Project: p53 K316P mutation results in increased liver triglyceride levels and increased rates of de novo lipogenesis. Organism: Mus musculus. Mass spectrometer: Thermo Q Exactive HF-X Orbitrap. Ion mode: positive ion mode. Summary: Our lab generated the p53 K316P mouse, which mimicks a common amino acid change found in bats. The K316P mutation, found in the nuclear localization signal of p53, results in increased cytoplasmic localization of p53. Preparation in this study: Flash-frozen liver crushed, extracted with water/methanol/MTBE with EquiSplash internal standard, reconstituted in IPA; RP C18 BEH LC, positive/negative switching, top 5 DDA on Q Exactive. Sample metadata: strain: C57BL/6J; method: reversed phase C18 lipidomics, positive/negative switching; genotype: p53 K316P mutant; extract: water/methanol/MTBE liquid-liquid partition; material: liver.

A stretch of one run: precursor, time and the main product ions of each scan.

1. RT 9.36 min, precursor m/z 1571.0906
184.073: 999,
185.077: 57,
125.000: 51,
806.571: 36,
807.575: 36

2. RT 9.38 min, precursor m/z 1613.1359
184.073: 999,
125.000: 52,
185.077: 46,
806.570: 39,
807.573: 33

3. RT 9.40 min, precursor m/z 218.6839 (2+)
60.991: 999,
67.338: 531,
95.028: 502,
61.345: 460,
60.988: 452,
143.743: 433,
101.745: 425,
166.705: 424,
152.328: 403,
144.214: 401,
109.296: 398,
150.805: 394,
67.343: 386

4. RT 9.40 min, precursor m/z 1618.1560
184.073: 999,
185.077: 226,
186.078: 146,
125.000: 59,
809.582: 27,
187.081: 24,
808.578: 22,
629.513: 22,
810.585: 20

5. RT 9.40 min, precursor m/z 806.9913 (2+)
184.073: 999,
125.000: 47

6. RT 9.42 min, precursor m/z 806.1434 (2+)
184.074: 999,
125.000: 60

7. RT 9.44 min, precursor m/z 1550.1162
184.073: 999,
125.000: 44,
806.567: 43,
744.550: 33

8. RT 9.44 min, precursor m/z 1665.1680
184.073: 999,
125.000: 58,
185.077: 50,
832.585: 35,
833.587: 27

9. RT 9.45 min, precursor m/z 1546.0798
184.073: 999,
806.568: 66,
125.000: 43

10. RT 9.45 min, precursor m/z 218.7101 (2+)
60.633: 999,
71.635: 899,
98.615: 735,
159.021: 706,
143.102: 619,
134.190: 582,
135.670: 565

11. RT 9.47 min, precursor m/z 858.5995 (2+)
184.073: 999,
86.097: 90,
125.000: 41

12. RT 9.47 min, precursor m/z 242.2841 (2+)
242.284: 999,
142.159: 28,
186.222: 22,
184.206: 10

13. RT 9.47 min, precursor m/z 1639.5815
184.073: 999,
185.077: 57,
125.000: 54

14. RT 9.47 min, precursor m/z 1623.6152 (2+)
550.329: 999,
1623.613: 711,
478.329: 516,
1220.835: 471,
1220.332: 397,
828.543: 247,
1221.327: 212,
551.332: 183,
1092.218: 138,
1092.717: 136,
769.471: 127,
820.585: 117,
623.504: 113,
645.486: 95,
829.546: 91,
1084.780: 82,
479.332: 75,
806.568: 73,
1093.217: 56,
491.256: 54,
419.256: 51,
1890.355: 49,
1620.097: 49,
900.540: 48,
1056.724: 48,
1156.778: 47,
1891.343: 47,
2426.654: 46,
817.553: 45,
1056.214: 43,
770.475: 41,
1085.782: 40,
818.055: 40,
480.290: 37,
2425.646: 35,
1621.100: 35

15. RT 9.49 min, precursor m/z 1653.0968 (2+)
550.330: 999,
1249.825: 911,
1653.108: 854,
1250.328: 615,
478.330: 436,
551.333: 339,
1249.321: 307,
1236.819: 297,
1237.319: 222,
1250.812: 172,
504.345: 147,
860.490: 127,
1236.324: 115,
623.504: 114,
479.333: 112,
728.243: 101,
383.167: 95,
820.587: 90,
494.233: 74,
806.570: 68,
491.257: 62,
2484.640: 59,
1949.324: 57,
624.507: 56,
861.494: 56,
1237.799: 56,
419.256: 52,
925.568: 51,
821.587: 51,
361.986: 51,
552.336: 49,
938.570: 47,
846.557: 44,
649.518: 44,
925.067: 42,
932.489: 42

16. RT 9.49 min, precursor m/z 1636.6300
550.330: 999,
646.490: 578,
198.089: 493,
645.486: 485,
184.074: 415,
478.330: 406,
770.482: 339,
146.982: 304,
829.555: 294,
647.493: 281,
769.477: 279,
828.547: 275,
551.333: 183,
830.559: 180,
771.487: 178,
623.505: 137,
504.346: 124,
1233.846: 93,
163.016: 77,
624.508: 75,
125.000: 74,
1636.624: 70,
479.333: 60,
491.258: 54,
139.016: 53,
900.540: 53,
854.557: 49,
419.257: 48,
1084.773: 47,
1233.349: 45,
1234.335: 45,
351.217: 43,
1110.803: 42,
820.588: 40,
1105.726: 40,
1092.716: 38

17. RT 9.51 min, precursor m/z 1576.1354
184.074: 999,
125.000: 46,
806.572: 44,
770.567: 30

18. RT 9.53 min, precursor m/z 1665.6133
184.074: 999,
185.077: 68,
125.000: 56,
198.089: 24

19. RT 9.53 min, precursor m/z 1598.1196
184.074: 999,
806.570: 53,
125.000: 49

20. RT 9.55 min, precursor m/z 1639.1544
184.074: 999,
185.077: 49,
125.000: 48,
198.089: 22,
806.567: 21

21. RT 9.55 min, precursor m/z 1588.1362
184.074: 999,
125.000: 44,
806.570: 33,
782.571: 26

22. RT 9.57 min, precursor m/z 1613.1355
184.073: 999,
185.077: 53,
125.000: 44,
807.576: 41,
806.568: 38

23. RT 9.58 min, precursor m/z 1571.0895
184.073: 999,
125.000: 53,
185.077: 43,
807.575: 34,
806.572: 34

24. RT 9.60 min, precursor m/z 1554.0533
649.519: 999,
623.504: 932,
184.073: 115,
109.102: 67,
131.085: 63,
119.086: 49,
117.070: 48,
121.101: 41,
354.279: 39,
145.101: 38,
107.086: 36,
339.290: 35,
135.117: 33,
159.117: 29,
133.102: 28,
313.273: 28,
302.160: 27,
265.254: 23,
385.274: 22,
239.237: 21,
157.101: 20

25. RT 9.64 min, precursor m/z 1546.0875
184.074: 999,
782.571: 78,
125.000: 37

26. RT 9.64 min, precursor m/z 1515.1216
184.074: 999,
185.077: 61,
125.000: 47,
783.575: 23,
732.553: 22,
782.569: 21

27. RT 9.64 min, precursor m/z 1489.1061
184.074: 999,
185.077: 62,
125.000: 42,
783.578: 29,
706.540: 24

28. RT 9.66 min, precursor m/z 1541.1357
184.074: 999,
185.077: 59,
125.000: 42

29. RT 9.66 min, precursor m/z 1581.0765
649.519: 999,
650.522: 828,
184.073: 156,
131.085: 64,
121.101: 57,
339.291: 51,
135.117: 47,
109.102: 43,
119.085: 41,
265.253: 40,
117.070: 40,
145.101: 31,
354.280: 27,
133.101: 24,
159.117: 24,
129.070: 24,
302.213: 20

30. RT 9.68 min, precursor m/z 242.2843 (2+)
242.284: 999,
142.159: 30,
186.222: 21,
184.206: 9

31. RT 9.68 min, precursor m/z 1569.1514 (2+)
184.073: 999,
185.077: 259,
186.078: 154,
125.000: 53,
784.575: 31,
785.579: 28,
621.486: 24,
622.489: 22,
187.081: 21

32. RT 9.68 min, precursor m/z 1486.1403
184.073: 999,
185.077: 64,
125.000: 43,
783.573: 21

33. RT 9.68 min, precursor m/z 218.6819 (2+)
60.634: 999,
121.157: 965,
228.779: 953,
63.762: 878,
78.409: 813,
131.537: 789,
213.632: 787,
62.008: 764,
104.202: 762,
79.719: 728

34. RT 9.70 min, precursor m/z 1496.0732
184.073: 999,
732.552: 77,
125.000: 39

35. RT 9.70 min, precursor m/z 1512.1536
184.073: 999,
185.077: 59,
125.000: 45,
809.591: 20

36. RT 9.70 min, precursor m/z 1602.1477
184.073: 999,
125.000: 45,
782.568: 38,
820.586: 37

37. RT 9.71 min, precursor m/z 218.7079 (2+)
60.632: 999,
85.979: 914,
58.927: 906,
131.672: 906,
105.710: 830

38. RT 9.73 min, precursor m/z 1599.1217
184.073: 999,
125.000: 50,
185.077: 50,
808.584: 38,
809.588: 31

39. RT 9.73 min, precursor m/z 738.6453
184.073: 999,
86.097: 75,
125.000: 32

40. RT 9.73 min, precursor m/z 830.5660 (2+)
647.501: 999,
146.982: 644,
86.097: 293,
184.074: 220,
771.491: 166,
625.518: 96,
339.289: 61,
830.558: 53,
71.074: 52,
218.813: 50,
489.237: 45,
95.086: 42,
135.116: 33,
67.055: 29,
93.070: 27,
91.055: 26,
306.021: 25,
83.086: 23,
81.071: 23,
69.071: 21,
200.052: 21,
79.248: 20
